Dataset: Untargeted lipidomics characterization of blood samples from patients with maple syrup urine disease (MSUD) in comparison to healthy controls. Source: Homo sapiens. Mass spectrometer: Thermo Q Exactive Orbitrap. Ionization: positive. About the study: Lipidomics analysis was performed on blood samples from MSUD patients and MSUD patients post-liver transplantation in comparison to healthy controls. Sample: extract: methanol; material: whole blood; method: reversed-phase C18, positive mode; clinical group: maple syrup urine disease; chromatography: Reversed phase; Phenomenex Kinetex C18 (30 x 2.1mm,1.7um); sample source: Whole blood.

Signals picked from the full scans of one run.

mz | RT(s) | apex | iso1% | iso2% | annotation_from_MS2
315.067 | 12 | 5.9e7 | - | - |
331.044 | 12 | 2.9e7 | - | - |
613.158 | 12 | 2.4e7 | - | - |
349.054 | 12 | 8.0e6 | - | - |
350.015 | 12 | 7.6e6 | - | - |
348.070 | 12 | 6.8e6 | - | - |
162.112 | 13 | 2.6e7 | - | - | C7H16NO3+
132.077 | 13 | 1.3e7 | - | - |
353.024 | 13 | 1.1e7 | - | - |
204.123 | 13 | 9.7e6 | - | - | C9H18NO4+
137.046 | 13 | 7.6e6 | - | - |
375.005 | 13 | 4.9e6 | - | - |
369.001 | 13 | 3.6e6 | - | - |
371.036 | 13 | 2.8e6 | - | - |
147.076 | 13 | 2.8e6 | - | - |
346.047 | 13 | 2.7e6 | - | - |
387.010 | 13 | 2.5e6 | - | - |
651.113 | 13 | 2.0e6 | - | - |
218.139 | 13 | 2.0e6 | - | - |
635.141 | 13 | 1.9e6 | - | - |
673.096 | 13 | 1.2e6 | - | - |
370.052 | 13 | 1.2e6 | - | - |
386.026 | 13 | 1.0e6 | - | - |
156.077 | 13 | 9.1e5 | - | - |
689.069 | 13 | 8.3e5 | - | - |
126.022 | 13 | 7.5e5 | - | - |
657.123 | 13 | 7.1e5 | - | - |
371.997 | 13 | 6.6e5 | - | - |
387.971 | 13 | 6.0e5 | - | - |
182.081 | 13 | 5.2e5 | - | - |
188.071 | 13 | 4.3e5 | - | - |
241.155 | 14 | 1.6e7 | - | - |
229.155 | 14 | 9.5e6 | - | - |
160.133 | 14 | 6.7e6 | - | - |
146.118 | 14 | 4.4e6 | - | - |
175.002 | 14 | 3.3e6 | - | - |
132.102 | 14 | 2.7e6 | - | - |
170.033 | 14 | 2.4e6 | - | - |
207.014 | 14 | 1.3e6 | - | - |
201.934 | 14 | 9.2e5 | - | - |
